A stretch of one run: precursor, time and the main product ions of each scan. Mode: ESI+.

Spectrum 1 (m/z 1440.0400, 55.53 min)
mass | height [%]
364.209 | 10
601.534 | 100
698.569 | 30
706.680 | 6
734.606 | 7
742.505 | 87
964.830 | 11

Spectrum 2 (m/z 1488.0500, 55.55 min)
mass | height [%]
364.236 | 19
476.281 | 6
601.860 | 5
603.634 | 9
605.613 | 32
698.581 | 100
716.673 | 50
730.679 | 8
744.673 | 17
745.679 | 5
746.625 | 8
753.677 | 6
754.699 | 7
756.675 | 9
770.732 | 7
772.729 | 77
784.715 | 7
786.772 | 13
790.557 | 7
1012.042 | 5
1012.929 | 23
1429.220 | 8

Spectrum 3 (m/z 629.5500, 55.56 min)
mass | height [%]
264.271 | 4
271.234 | 7
341.335 | 100
345.276 | 8
611.623 | 14

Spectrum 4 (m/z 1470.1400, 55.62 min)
mass | height [%]
734.727 | 81
735.659 | 100
736.612 | 26
748.693 | 13
749.686 | 15
750.665 | 4
917.683 | 4
918.716 | 7

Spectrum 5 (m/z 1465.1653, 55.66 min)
mass | height [%]
731.643 | 61
734.626 | 82
748.636 | 9
917.107 | 6
917.721 | 100

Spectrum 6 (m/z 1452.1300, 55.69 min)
mass | height [%]
716.677 | 4
717.827 | 7
718.667 | 100
719.656 | 4
732.675 | 11
734.614 | 64
735.629 | 7
748.642 | 15
917.735 | 9
1393.144 | 5

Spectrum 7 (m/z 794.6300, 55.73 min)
mass | height [%]
146.981 | 31
184.073 | 100
185.077 | 9
589.517 | 12
611.500 | 26
735.491 | 6

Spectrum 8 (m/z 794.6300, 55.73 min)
mass | height [%]
184.025 | 9
607.734 | 6
609.623 | 10
611.555 | 20
653.633 | 14
735.566 | 100

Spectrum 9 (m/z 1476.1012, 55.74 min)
mass | height [%]
718.726 | 8
734.661 | 100
741.982 | 4
742.688 | 82
744.632 | 5
748.739 | 10
756.681 | 14
758.638 | 7
917.824 | 6
925.810 | 4
1417.287 | 7

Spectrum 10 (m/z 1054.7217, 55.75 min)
mass | height [%]
550.638 | 20
568.621 | 100
569.526 | 4
730.718 | 24
891.854 | 6
892.790 | 31
1036.799 | 5

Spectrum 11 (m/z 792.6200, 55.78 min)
mass | height [%]
184.068 | 9
605.629 | 10
606.629 | 16
607.613 | 100
651.628 | 20
734.665 | 5

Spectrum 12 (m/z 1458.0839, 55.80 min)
mass | height [%]
575.509 | 9
601.589 | 25
716.656 | 22
720.722 | 9
723.811 | 4
730.728 | 4
734.599 | 100
735.610 | 5
740.968 | 5
741.773 | 4
742.707 | 22
783.940 | 12
784.767 | 17

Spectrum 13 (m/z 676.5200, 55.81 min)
mass | height [%]
311.286 | 14
312.294 | 23
313.310 | 12
364.339 | 65
365.305 | 100
366.273 | 65
535.571 | 14
657.772 | 5
658.615 | 31

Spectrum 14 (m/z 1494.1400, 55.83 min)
mass | height [%]
734.643 | 90
735.623 | 11
748.639 | 12
760.617 | 100
761.630 | 13
774.634 | 14
917.642 | 6
943.662 | 6
1435.209 | 5

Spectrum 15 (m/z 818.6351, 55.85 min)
mass | height [%]
631.685 | 14
632.744 | 18
633.676 | 100
760.596 | 20

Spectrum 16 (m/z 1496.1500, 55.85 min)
mass | height [%]
125.000 | 10
184.073 | 100
185.077 | 13

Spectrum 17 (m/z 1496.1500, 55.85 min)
mass | height [%]
734.745 | 84
735.694 | 90
736.665 | 24
748.718 | 11
749.736 | 14
750.701 | 4
760.737 | 88
761.685 | 100
762.663 | 33
774.687 | 11
775.725 | 16
776.728 | 5
917.731 | 5
918.734 | 6
943.735 | 5
944.757 | 7
1436.279 | 7
1437.325 | 6

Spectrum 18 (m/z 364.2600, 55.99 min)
mass | height [%]
266.271 | 100
267.173 | 11

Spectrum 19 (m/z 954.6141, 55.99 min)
mass | height [%]
184.073 | 18
194.117 | 7
252.268 | 11
264.268 | 100
282.279 | 12
614.622 | 5
630.618 | 4

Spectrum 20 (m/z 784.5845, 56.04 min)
mass | height [%]
184.012 | 100
600.591 | 10
601.647 | 5
723.584 | 6
724.577 | 60
725.585 | 38

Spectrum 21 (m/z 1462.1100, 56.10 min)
mass | height [%]
104.107 | 19
184.073 | 18
200.966 | 4
274.334 | 4
308.065 | 100
309.068 | 8
365.232 | 5
370.791 | 5
429.231 | 5
664.250 | 4
853.841 | 4
885.553 | 6
1196.990 | 4
1198.879 | 5
1233.497 | 5
1262.651 | 7
1297.682 | 6
1300.433 | 4
1332.812 | 6

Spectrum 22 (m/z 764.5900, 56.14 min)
mass | height [%]
125.000 | 4
184.073 | 100
185.077 | 44
186.077 | 45
187.081 | 11

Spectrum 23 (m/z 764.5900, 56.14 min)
mass | height [%]
184.050 | 100
185.041 | 51
186.027 | 57
186.999 | 14
623.533 | 4
705.679 | 5
721.561 | 6

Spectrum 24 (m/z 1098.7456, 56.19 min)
mass | height [%]
594.678 | 16
612.656 | 100
613.302 | 4
774.662 | 25
936.690 | 36
1080.894 | 6

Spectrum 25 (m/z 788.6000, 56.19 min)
mass | height [%]
184.056 | 100
185.028 | 24
186.020 | 10
603.630 | 4

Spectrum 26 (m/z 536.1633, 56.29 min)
mass | height [%]
149.045 | 52
167.055 | 20
221.084 | 11
223.063 | 10
225.042 | 5
239.095 | 7
281.051 | 56
299.061 | 100
341.017 | 7
344.976 | 26
359.028 | 16
415.036 | 41

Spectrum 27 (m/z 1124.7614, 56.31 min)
mass | height [%]
300.137 | 6
498.329 | 4
602.847 | 6
638.808 | 100
655.524 | 7
706.631 | 13
708.721 | 5
800.928 | 30
811.551 | 7
962.609 | 13
963.701 | 13
1005.938 | 5
1049.016 | 5
1088.958 | 6
1107.037 | 20
1108.019 | 9

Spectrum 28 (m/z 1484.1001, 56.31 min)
mass | height [%]
717.958 | 8
740.553 | 5
755.022 | 7
760.807 | 64
761.653 | 58
762.597 | 59
765.774 | 4
783.400 | 6
786.685 | 100
810.718 | 5
812.723 | 5
909.734 | 6
925.799 | 5

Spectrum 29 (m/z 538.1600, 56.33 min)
mass | height [%]
149.045 | 81
150.043 | 11
151.041 | 20
167.055 | 28
169.052 | 9
221.084 | 11
223.065 | 11
225.058 | 6
239.095 | 7
241.091 | 4
281.051 | 50
282.051 | 22
283.048 | 55
299.061 | 88
300.062 | 40
301.059 | 100
341.016 | 4
343.015 | 9
344.976 | 12
345.976 | 9
346.973 | 30
359.028 | 7
360.029 | 6
361.025 | 21
415.035 | 11
416.036 | 14
417.034 | 81
505.104 | 6

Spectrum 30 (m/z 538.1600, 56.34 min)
mass | height [%]
281.040 | 9
282.049 | 5
283.073 | 13
505.173 | 38
520.312 | 11
521.170 | 100

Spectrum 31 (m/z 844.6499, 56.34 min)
mass | height [%]
184.135 | 8
657.735 | 10
658.842 | 20
659.691 | 100
784.758 | 7
786.020 | 5
786.770 | 80
826.798 | 41

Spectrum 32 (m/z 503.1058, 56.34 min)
mass | height [%]
149.045 | 100
167.055 | 35
221.084 | 18
239.095 | 12
281.051 | 46
299.061 | 81
326.965 | 7
341.017 | 8
344.976 | 50
359.028 | 21
415.036 | 31

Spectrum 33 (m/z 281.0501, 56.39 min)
mass | height [%]
126.053 | 5
135.162 | 9
140.072 | 8
151.101 | 13
165.089 | 13
168.974 | 44
169.818 | 5
174.040 | 16
179.113 | 11
182.140 | 17
189.094 | 7
192.230 | 6
197.023 | 15
197.986 | 16
206.186 | 25
207.218 | 40
224.277 | 19
225.231 | 8
238.212 | 37
239.267 | 9
253.103 | 13
263.249 | 100
265.106 | 24

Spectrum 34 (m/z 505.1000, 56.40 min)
mass | height [%]
124.999 | 12
149.045 | 100
150.044 | 13
151.041 | 33
163.015 | 18
167.055 | 36
168.055 | 5
169.052 | 11
181.025 | 6
221.084 | 10
223.080 | 6
239.094 | 6
281.050 | 21
282.052 | 6
283.048 | 27
299.061 | 42
300.062 | 17
301.058 | 49
328.962 | 6
341.019 | 4
344.975 | 15
345.976 | 12
346.973 | 44
361.026 | 9
417.031 | 5
445.270 | 7

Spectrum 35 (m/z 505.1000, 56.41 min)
mass | height [%]
221.094 | 14
222.056 | 5
223.097 | 8
281.063 | 77
282.056 | 34
283.041 | 100
301.129 | 5
341.035 | 8
342.140 | 6
343.113 | 17
415.167 | 5
416.227 | 8
417.073 | 64
445.406 | 5

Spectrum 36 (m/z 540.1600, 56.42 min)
mass | height [%]
149.045 | 57
150.043 | 12
151.041 | 39
167.055 | 21
169.052 | 13
223.078 | 10
225.060 | 8
241.091 | 7
281.051 | 16
282.051 | 16
283.048 | 54
284.048 | 21
285.045 | 23
299.061 | 28
300.062 | 26
301.058 | 100
302.059 | 35
303.056 | 42
343.017 | 6
346.973 | 21
347.974 | 7
348.971 | 18
361.025 | 15
362.026 | 7
363.023 | 14
417.034 | 20
418.034 | 19
419.032 | 62

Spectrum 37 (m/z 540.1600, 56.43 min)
mass | height [%]
283.078 | 10
284.067 | 4
285.083 | 6
507.154 | 37
522.043 | 4
523.139 | 100
523.791 | 5

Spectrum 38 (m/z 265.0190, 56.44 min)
mass | height [%]
132.008 | 19
133.167 | 11
150.164 | 6
151.130 | 16
163.170 | 5
167.027 | 8
177.191 | 15
193.221 | 26
205.064 | 14
206.238 | 11
219.140 | 10
223.262 | 14
247.287 | 100
248.217 | 10

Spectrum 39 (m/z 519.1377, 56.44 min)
mass | height [%]
149.045 | 54
167.055 | 20
221.084 | 8
223.064 | 7
225.043 | 5
239.093 | 6
281.051 | 55
299.061 | 100
326.968 | 4
341.015 | 5
344.976 | 37
359.028 | 15
415.034 | 21

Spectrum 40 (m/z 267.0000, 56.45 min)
mass | height [%]
103.991 | 17
106.888 | 24
141.150 | 17
188.995 | 16
201.980 | 19
205.864 | 16
210.185 | 21
235.261 | 17
256.943 | 18
258.921 | 100

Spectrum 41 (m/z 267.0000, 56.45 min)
mass | height [%]
137.135 | 19
154.173 | 9
167.197 | 17
169.180 | 38
171.192 | 18
180.108 | 39
206.186 | 7
207.220 | 17
209.165 | 25
224.227 | 9
225.127 | 16
235.162 | 9
249.262 | 100
250.191 | 17

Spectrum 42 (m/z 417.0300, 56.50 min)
mass | height [%]
328.962 | 14
344.976 | 19
345.976 | 22
346.973 | 100
347.974 | 9
417.034 | 83

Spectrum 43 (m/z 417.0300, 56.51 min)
mass | height [%]
327.072 | 15
328.114 | 25
328.979 | 100
330.038 | 15
347.031 | 4
399.429 | 13
400.298 | 6

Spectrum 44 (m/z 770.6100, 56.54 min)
mass | height [%]
184.075 | 100
627.616 | 7
628.617 | 18
629.611 | 80

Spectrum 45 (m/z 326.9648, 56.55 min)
mass | height [%]
98.985 | 1
131.105 | 1
296.917 | 1
311.940 | 4
326.964 | 100

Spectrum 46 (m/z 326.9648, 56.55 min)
mass | height [%]
185.228 | 25
213.169 | 7
221.192 | 15
223.958 | 16
227.281 | 23
228.153 | 18
251.098 | 100
253.290 | 29
267.298 | 18
284.265 | 8
310.360 | 17

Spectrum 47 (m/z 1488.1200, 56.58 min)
mass | height [%]
628.719 | 7
700.717 | 7
769.739 | 6
786.676 | 49
787.809 | 100
788.699 | 51
884.542 | 6
885.642 | 12
910.856 | 7
911.792 | 9

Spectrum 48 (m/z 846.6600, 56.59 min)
mass | height [%]
184.098 | 100
185.158 | 19
475.352 | 6
557.494 | 11
562.249 | 26
564.301 | 62
581.135 | 5
590.373 | 6
601.713 | 16
605.787 | 18
659.725 | 5
660.799 | 10
661.711 | 86
662.743 | 16
663.670 | 8
679.738 | 16
703.395 | 7
748.704 | 8
760.952 | 7
761.772 | 28
775.269 | 7
785.410 | 9
787.476 | 56
788.660 | 96
808.745 | 16
809.836 | 9
828.754 | 61
829.891 | 8

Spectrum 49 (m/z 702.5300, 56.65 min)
mass | height [%]
311.261 | 5
312.276 | 9
313.345 | 5
337.362 | 16
338.297 | 30
339.303 | 21
364.309 | 71
365.290 | 100
366.283 | 65
390.337 | 20
391.320 | 39
392.319 | 26
561.603 | 28
683.835 | 5
684.618 | 49

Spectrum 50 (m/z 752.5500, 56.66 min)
mass | height [%]
361.319 | 12
362.287 | 24
363.332 | 18
364.309 | 22
365.299 | 26
366.320 | 14
387.394 | 6
388.332 | 12
389.376 | 16
390.342 | 66
391.338 | 100
392.339 | 58
611.659 | 7
628.732 | 5
734.614 | 55

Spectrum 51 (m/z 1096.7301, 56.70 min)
mass | height [%]
592.553 | 33
610.594 | 6
754.697 | 5
916.719 | 13
934.580 | 7
1078.803 | 100

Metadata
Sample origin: Homo sapiens
MS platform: LTQ Orbitrap Velos
Preparation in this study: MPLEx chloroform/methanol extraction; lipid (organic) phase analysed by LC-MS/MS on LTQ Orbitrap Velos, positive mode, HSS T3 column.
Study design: Primary human airway epithelial cells were infected with icMERS-CoV or mock-infected and collected over a time course (0 to 48 h) for lipidomics. The design allows comparison of infected versus mock cells at matched time points.
Sample: material: primary human airway epithelial cells; extract: MPLEx chloroform/methanol, organic phase; treatment: icMERS-CoV infection; method: lipidomics, positive mode, LTQ Orbitrap Velos, HSS T3 column; time: 0 h
Dataset: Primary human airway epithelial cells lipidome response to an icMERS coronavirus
